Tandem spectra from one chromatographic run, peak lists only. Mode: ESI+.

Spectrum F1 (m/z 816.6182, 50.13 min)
msms = [
    (183.997, 10),
    (631.625, 36),
    (675.595, 100),
    (758.629, 46),
    (798.767, 6)
]

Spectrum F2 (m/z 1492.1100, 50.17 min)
msms = [
    (732.604, 55),
    (733.580, 90),
    (734.571, 50),
    (746.593, 8),
    (747.680, 10),
    (748.590, 7),
    (758.618, 59),
    (759.605, 100),
    (760.592, 60),
    (772.640, 8),
    (773.711, 16),
    (774.640, 9),
    (942.635, 6),
    (1433.214, 10)
]

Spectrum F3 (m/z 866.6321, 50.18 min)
msms = [
    (526.474, 5),
    (602.405, 6),
    (681.626, 100),
    (683.719, 6),
    (725.662, 10),
    (754.795, 9),
    (781.715, 7),
    (784.627, 11),
    (803.661, 14),
    (806.641, 11),
    (807.657, 23),
    (808.662, 40),
    (848.565, 29),
    (849.604, 6)
]

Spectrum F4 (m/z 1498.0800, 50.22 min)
msms = [
    (732.777, 75),
    (740.048, 18),
    (740.872, 49),
    (750.568, 37),
    (758.709, 49),
    (766.796, 100),
    (767.518, 20),
    (768.768, 18),
    (781.204, 25),
    (1228.105, 27),
    (1380.275, 19),
    (1455.508, 18),
    (1480.262, 28),
    (1498.077, 23)
]

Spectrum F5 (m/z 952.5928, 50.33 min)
msms = [
    (348.363, 17),
    (369.220, 26),
    (568.326, 21),
    (651.547, 17),
    (656.664, 19),
    (744.615, 19),
    (758.611, 27),
    (780.706, 22),
    (850.152, 18),
    (852.766, 18),
    (892.597, 40),
    (893.629, 26),
    (916.563, 18),
    (934.745, 100)
]

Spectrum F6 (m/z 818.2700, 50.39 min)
msms = [
    (184.111, 12),
    (281.010, 30),
    (341.091, 11),
    (355.127, 21),
    (371.147, 24),
    (429.168, 46),
    (445.212, 28),
    (503.108, 100),
    (519.260, 12),
    (633.727, 12),
    (676.590, 52),
    (677.588, 22),
    (741.056, 49),
    (755.356, 24)
]

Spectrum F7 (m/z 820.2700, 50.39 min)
msms = [
    (184.034, 61),
    (281.054, 28),
    (373.141, 19),
    (429.122, 34),
    (430.127, 19),
    (431.076, 32),
    (447.190, 19),
    (503.175, 38),
    (504.136, 28),
    (505.126, 100),
    (742.390, 21),
    (743.274, 61),
    (757.303, 30),
    (761.604, 70)
]

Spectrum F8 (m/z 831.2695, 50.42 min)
msms = [
    (146.981, 84),
    (184.073, 33),
    (339.289, 8),
    (489.235, 4),
    (625.516, 17),
    (626.521, 7),
    (647.498, 100),
    (648.503, 47),
    (771.492, 9),
    (772.494, 4)
]

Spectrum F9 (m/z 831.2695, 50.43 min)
msms = [
    (647.562, 16),
    (648.543, 8),
    (771.538, 100),
    (772.508, 48)
]

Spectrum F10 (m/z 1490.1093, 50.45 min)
msms = [
    (732.610, 89),
    (746.651, 12),
    (758.630, 100),
    (772.684, 16),
    (915.725, 4),
    (941.705, 7),
    (1431.260, 6)
]

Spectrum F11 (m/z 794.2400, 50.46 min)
msms = [
    (281.077, 14),
    (283.014, 13),
    (431.186, 25),
    (432.124, 14),
    (433.124, 14),
    (447.141, 16),
    (505.132, 33),
    (506.131, 23),
    (507.100, 50),
    (652.667, 18),
    (653.611, 30),
    (744.088, 21),
    (745.167, 100),
    (759.170, 45)
]

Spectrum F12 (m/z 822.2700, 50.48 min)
msms = [
    (183.994, 100),
    (281.144, 27),
    (431.121, 41),
    (433.060, 26),
    (504.140, 29),
    (505.170, 87),
    (506.201, 56),
    (507.176, 83),
    (744.645, 30),
    (745.364, 72),
    (759.199, 68),
    (762.540, 87),
    (763.576, 73),
    (804.641, 58)
]

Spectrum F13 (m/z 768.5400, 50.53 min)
msms = [
    (599.559, 12),
    (625.606, 8),
    (626.671, 17),
    (627.555, 100),
    (628.180, 5)
]

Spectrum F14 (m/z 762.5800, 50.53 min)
msms = [
    (120.966, 10),
    (164.008, 15),
    (184.073, 100),
    (185.076, 30),
    (186.077, 31),
    (187.080, 7),
    (313.273, 5),
    (599.500, 9),
    (621.483, 36)
]

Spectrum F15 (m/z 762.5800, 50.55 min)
msms = [
    (183.988, 45),
    (184.969, 16),
    (185.987, 15),
    (621.521, 97),
    (639.519, 8),
    (719.486, 100)
]

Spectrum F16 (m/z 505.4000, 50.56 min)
msms = [
    (221.054, 10),
    (280.986, 61),
    (282.014, 39),
    (282.982, 100),
    (283.971, 11),
    (340.927, 11),
    (343.021, 20),
    (414.998, 11),
    (416.062, 11),
    (417.050, 45),
    (460.301, 18),
    (487.399, 58),
    (488.358, 13),
    (489.116, 14)
]

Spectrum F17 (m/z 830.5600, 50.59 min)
msms = [
    (647.554, 17),
    (770.786, 7),
    (771.546, 100),
    (772.526, 15)
]

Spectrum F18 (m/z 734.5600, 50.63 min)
msms = [
    (184.083, 100),
    (185.042, 24),
    (186.009, 10)
]

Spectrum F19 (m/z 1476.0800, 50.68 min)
msms = [
    (717.545, 65),
    (718.649, 100),
    (732.013, 7),
    (732.743, 18),
    (744.633, 6),
    (758.631, 95),
    (759.610, 63),
    (772.743, 15),
    (773.801, 14),
    (843.659, 8),
    (941.730, 62),
    (942.735, 55),
    (1417.267, 16),
    (1458.179, 12)
]

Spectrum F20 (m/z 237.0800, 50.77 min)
msms = [
    (116.968, 100),
    (134.978, 10),
    (195.035, 49),
    (237.079, 11)
]

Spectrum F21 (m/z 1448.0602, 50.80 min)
msms = [
    (650.617, 15),
    (690.548, 15),
    (732.690, 28),
    (733.743, 13),
    (742.616, 11),
    (758.713, 100),
    (809.590, 15),
    (942.794, 14),
    (1096.020, 28),
    (1257.917, 16),
    (1274.234, 14),
    (1388.976, 56),
    (1389.922, 25),
    (1431.510, 14)
]

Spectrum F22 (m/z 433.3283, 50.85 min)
msms = [
    (85.083, 29),
    (99.131, 14),
    (127.063, 55),
    (141.063, 64),
    (148.949, 23),
    (275.053, 100),
    (288.344, 9),
    (289.132, 96),
    (293.130, 32),
    (307.155, 28),
    (320.883, 45),
    (322.899, 28),
    (415.328, 13),
    (416.220, 6)
]

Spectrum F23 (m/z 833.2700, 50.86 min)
msms = [
    (183.939, 100),
    (184.810, 6),
    (355.085, 4),
    (356.011, 5),
    (647.583, 9),
    (648.541, 13),
    (649.517, 13),
    (772.682, 16),
    (773.523, 91),
    (774.568, 25),
    (814.615, 11),
    (815.625, 10)
]

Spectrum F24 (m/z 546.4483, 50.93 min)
msms = [
    (184.064, 5),
    (417.487, 7),
    (447.417, 100),
    (470.514, 6),
    (483.396, 11),
    (486.309, 6),
    (488.454, 9),
    (501.417, 11),
    (510.331, 15),
    (511.299, 5),
    (520.778, 5),
    (528.503, 75),
    (529.451, 97),
    (538.089, 6)
]

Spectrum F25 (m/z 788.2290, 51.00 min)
msms = [
    (120.966, 18),
    (164.008, 29),
    (184.073, 100),
    (185.076, 15),
    (186.077, 10),
    (339.288, 7),
    (603.532, 5),
    (625.517, 14),
    (647.498, 60),
    (745.476, 6)
]

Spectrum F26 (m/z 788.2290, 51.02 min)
msms = [
    (184.020, 21),
    (184.984, 4),
    (355.037, 4),
    (371.034, 5),
    (603.590, 24),
    (647.544, 98),
    (648.266, 5),
    (665.553, 6),
    (744.694, 6),
    (745.509, 100),
    (770.586, 5)
]

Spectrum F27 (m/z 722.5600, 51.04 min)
msms = [
    (184.073, 100),
    (185.076, 26),
    (186.077, 11)
]

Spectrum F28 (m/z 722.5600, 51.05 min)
msms = [
    (183.984, 100),
    (184.991, 31),
    (185.982, 13),
    (359.230, 5),
    (362.227, 22),
    (364.244, 14),
    (598.526, 51),
    (704.527, 6)
]

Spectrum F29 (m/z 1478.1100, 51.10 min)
msms = [
    (720.593, 88),
    (734.611, 12),
    (758.639, 100),
    (772.612, 13),
    (903.652, 4),
    (941.661, 6),
    (1419.215, 6)
]

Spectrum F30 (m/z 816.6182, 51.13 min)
msms = [
    (183.996, 9),
    (630.617, 4),
    (631.605, 53),
    (675.577, 60),
    (757.658, 4),
    (758.608, 100),
    (798.699, 5)
]

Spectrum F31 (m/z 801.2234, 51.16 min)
msms = [
    (183.997, 100),
    (387.366, 11),
    (414.362, 25),
    (415.300, 14),
    (616.573, 12),
    (659.545, 36),
    (660.638, 33),
    (741.675, 35),
    (742.567, 51),
    (743.576, 17),
    (757.640, 27),
    (758.605, 13),
    (782.644, 79),
    (783.679, 50)
]

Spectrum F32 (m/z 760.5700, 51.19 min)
msms = [
    (183.989, 100),
    (184.977, 29),
    (185.992, 11),
    (355.066, 4)
]

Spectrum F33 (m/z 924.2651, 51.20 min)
msms = [
    (267.024, 5),
    (281.319, 7),
    (341.061, 6),
    (355.153, 33),
    (371.181, 8),
    (429.084, 70),
    (445.118, 9),
    (503.107, 5),
    (651.101, 4),
    (805.711, 6),
    (864.535, 5),
    (887.939, 10),
    (889.203, 100),
    (906.164, 7)
]

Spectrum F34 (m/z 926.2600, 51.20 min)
msms = [
    (266.998, 4),
    (341.256, 5),
    (355.135, 11),
    (357.173, 9),
    (371.049, 5),
    (429.108, 9),
    (430.168, 8),
    (431.195, 24),
    (504.952, 5),
    (579.176, 5),
    (764.554, 6),
    (806.701, 6),
    (891.188, 100),
    (907.736, 8)
]

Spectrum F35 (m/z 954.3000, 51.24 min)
msms = [
    (341.094, 34),
    (342.995, 20),
    (355.118, 100),
    (356.087, 44),
    (357.165, 53),
    (371.010, 46),
    (429.230, 98),
    (430.153, 68),
    (431.137, 75),
    (447.220, 20),
    (521.179, 32),
    (652.887, 25),
    (891.170, 89),
    (922.919, 20)
]

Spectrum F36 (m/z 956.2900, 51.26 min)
msms = [
    (356.199, 52),
    (357.097, 85),
    (373.461, 39),
    (429.183, 36),
    (430.203, 94),
    (431.173, 100),
    (432.131, 54),
    (433.125, 41),
    (446.017, 51),
    (447.095, 36),
    (505.157, 41),
    (891.663, 52),
    (892.594, 40),
    (893.514, 59)
]

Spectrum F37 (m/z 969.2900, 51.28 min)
msms = [
    (235.179, 22),
    (311.324, 14),
    (445.372, 23),
    (628.866, 54),
    (654.024, 25),
    (712.176, 16),
    (781.587, 36),
    (793.864, 17),
    (802.960, 23),
    (880.801, 22),
    (910.065, 40),
    (925.846, 26),
    (951.130, 100),
    (952.774, 48)
]

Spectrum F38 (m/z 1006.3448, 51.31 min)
msms = [
    (270.257, 26),
    (361.354, 26),
    (431.265, 31),
    (505.424, 27),
    (750.693, 53),
    (806.613, 25),
    (828.596, 31),
    (925.284, 46),
    (945.917, 32),
    (963.069, 35),
    (964.356, 34),
    (969.840, 27),
    (974.744, 25),
    (988.840, 100)
]

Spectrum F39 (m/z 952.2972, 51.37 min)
msms = [
    (266.971, 4),
    (281.157, 12),
    (341.107, 23),
    (355.075, 52),
    (371.226, 36),
    (429.132, 100),
    (445.182, 21),
    (503.244, 11),
    (519.122, 4),
    (888.570, 6),
    (889.204, 35)
]

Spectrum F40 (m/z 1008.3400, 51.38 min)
msms = [
    (357.292, 46),
    (592.737, 91),
    (685.598, 54),
    (726.550, 55),
    (757.798, 100),
    (780.685, 85),
    (806.620, 85),
    (834.493, 46),
    (915.994, 66),
    (948.863, 88),
    (973.649, 90),
    (989.739, 80),
    (990.598, 59),
    (991.985, 60)
]

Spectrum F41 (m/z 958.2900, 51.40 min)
msms = [
    (267.007, 29),
    (357.013, 51),
    (358.082, 41),
    (359.144, 35),
    (373.129, 35),
    (431.170, 100),
    (432.123, 81),
    (433.115, 61),
    (445.197, 39),
    (505.137, 25),
    (507.070, 38),
    (631.725, 30),
    (893.441, 30),
    (895.208, 63)
]

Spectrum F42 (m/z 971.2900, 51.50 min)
msms = [
    (488.860, 21),
    (507.838, 27),
    (587.666, 60),
    (588.361, 35),
    (695.458, 20),
    (702.566, 20),
    (769.793, 31),
    (783.599, 19),
    (805.990, 19),
    (813.612, 38),
    (895.889, 34),
    (911.132, 51),
    (952.793, 26),
    (953.895, 100)
]

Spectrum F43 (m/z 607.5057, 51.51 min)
msms = [
    (261.293, 4),
    (265.173, 4),
    (279.215, 100),
    (309.243, 6),
    (551.346, 46),
    (589.560, 17),
    (590.521, 6)
]

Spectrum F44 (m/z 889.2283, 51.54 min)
msms = [
    (628.595, 13),
    (629.544, 13),
    (703.717, 24),
    (704.732, 37),
    (706.449, 13),
    (804.779, 15),
    (806.684, 64),
    (807.720, 100),
    (828.601, 20),
    (829.546, 52),
    (830.544, 32),
    (852.837, 16),
    (870.816, 50),
    (871.663, 55)
]

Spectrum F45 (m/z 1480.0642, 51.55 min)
msms = [
    (720.670, 46),
    (721.606, 97),
    (722.663, 53),
    (734.707, 9),
    (748.715, 13),
    (758.656, 63),
    (759.615, 100),
    (760.674, 72),
    (772.729, 12),
    (773.610, 8),
    (774.693, 17),
    (790.633, 10),
    (942.853, 8),
    (1421.259, 18)
]

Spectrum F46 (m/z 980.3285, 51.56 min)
msms = [
    (265.107, 34),
    (281.090, 42),
    (397.242, 33),
    (429.069, 54),
    (503.158, 100),
    (590.023, 31),
    (652.018, 26),
    (734.635, 32),
    (761.491, 29),
    (807.750, 42),
    (893.264, 27),
    (917.323, 82),
    (922.930, 30),
    (962.552, 90)
]

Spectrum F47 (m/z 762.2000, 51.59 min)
msms = [
    (183.995, 100),
    (184.999, 33),
    (185.998, 25),
    (355.024, 57),
    (356.037, 33),
    (357.125, 49),
    (371.065, 61),
    (372.072, 36),
    (373.127, 63),
    (431.114, 13),
    (447.155, 10),
    (577.670, 14),
    (621.502, 19),
    (719.492, 15)
]

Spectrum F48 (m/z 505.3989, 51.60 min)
msms = [
    (221.112, 12),
    (281.065, 60),
    (282.105, 30),
    (283.031, 65),
    (343.202, 14),
    (379.180, 13),
    (407.368, 24),
    (415.080, 11),
    (417.113, 31),
    (445.302, 25),
    (460.396, 36),
    (487.451, 100),
    (488.379, 17),
    (489.161, 25)
]

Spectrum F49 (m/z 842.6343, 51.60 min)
msms = [
    (100.112, 9),
    (146.981, 13),
    (184.073, 100),
    (207.052, 6),
    (305.980, 14),
    (637.518, 6),
    (657.570, 24),
    (659.499, 32),
    (701.552, 4)
]

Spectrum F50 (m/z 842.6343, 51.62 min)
msms = [
    (655.641, 9),
    (656.641, 16),
    (657.600, 100),
    (659.526, 6),
    (701.579, 21),
    (783.556, 39),
    (784.638, 42),
    (824.779, 6)
]

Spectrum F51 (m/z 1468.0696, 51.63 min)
msms = [
    (708.704, 61),
    (722.734, 25),
    (728.556, 17),
    (733.679, 100),
    (734.753, 28),
    (735.754, 83),
    (746.763, 26),
    (747.769, 60),
    (748.666, 69),
    (750.845, 19),
    (761.677, 22),
    (762.692, 33),
    (1087.938, 31),
    (1409.391, 31)
]

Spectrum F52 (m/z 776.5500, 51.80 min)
msms = [
    (184.029, 4),
    (385.309, 17),
    (386.314, 35),
    (387.295, 22),
    (390.319, 71),
    (391.295, 100),
    (392.262, 49),
    (607.555, 5),
    (635.672, 5),
    (757.634, 7),
    (758.592, 35)
]

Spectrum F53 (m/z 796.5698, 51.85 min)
msms = [
    (120.966, 10),
    (164.008, 12),
    (184.073, 100),
    (487.220, 8),
    (655.504, 19),
    (753.481, 12)
]

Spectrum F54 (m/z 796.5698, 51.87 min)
msms = [
    (183.952, 14),
    (412.251, 6),
    (655.581, 22),
    (673.552, 10),
    (737.506, 8),
    (753.509, 100)
]

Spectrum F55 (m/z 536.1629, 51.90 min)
msms = [
    (149.044, 55),
    (167.055, 13),
    (221.084, 13),
    (223.063, 10),
    (239.094, 6),
    (281.050, 75),
    (299.061, 100),
    (326.965, 6),
    (341.017, 11),
    (344.975, 24),
    (359.028, 16),
    (415.035, 44)
]

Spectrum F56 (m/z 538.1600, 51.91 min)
msms = [
    (149.044, 97),
    (151.041, 27),
    (167.055, 23),
    (221.083, 15),
    (281.050, 68),
    (282.050, 28),
    (283.047, 74),
    (299.061, 86),
    (300.061, 40),
    (301.058, 100),
    (344.974, 14),
    (346.973, 37),
    (361.025, 21),
    (417.034, 72)
]

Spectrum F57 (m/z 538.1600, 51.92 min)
msms = [
    (281.033, 9),
    (282.013, 5),
    (282.995, 12),
    (505.121, 37),
    (521.088, 100),
    (521.861, 4)
]

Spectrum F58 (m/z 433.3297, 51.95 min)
msms = [
    (99.099, 19),
    (127.078, 65),
    (141.081, 65),
    (148.980, 24),
    (211.056, 6),
    (275.104, 100),
    (289.106, 100),
    (293.177, 29),
    (307.214, 25),
    (319.019, 8),
    (320.926, 42),
    (321.809, 4),
    (322.959, 28),
    (415.396, 17)
]

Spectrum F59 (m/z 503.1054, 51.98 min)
msms = [
    (147.065, 7),
    (149.044, 100),
    (167.055, 21),
    (221.083, 19),
    (239.094, 9),
    (281.050, 61),
    (299.061, 79),
    (326.964, 13),
    (341.016, 13),
    (344.975, 51),
    (359.027, 22),
    (415.035, 40)
]

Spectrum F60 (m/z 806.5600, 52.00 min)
msms = [
    (184.009, 27),
    (623.573, 20),
    (746.722, 9),
    (747.547, 100),
    (748.511, 12)
]

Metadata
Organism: Mus musculus
Instrument: LTQ Orbitrap Velos
Study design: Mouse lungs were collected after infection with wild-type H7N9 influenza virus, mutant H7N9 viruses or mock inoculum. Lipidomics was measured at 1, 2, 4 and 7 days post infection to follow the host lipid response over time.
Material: lung
Method: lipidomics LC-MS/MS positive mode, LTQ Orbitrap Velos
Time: 2 days
Dataset: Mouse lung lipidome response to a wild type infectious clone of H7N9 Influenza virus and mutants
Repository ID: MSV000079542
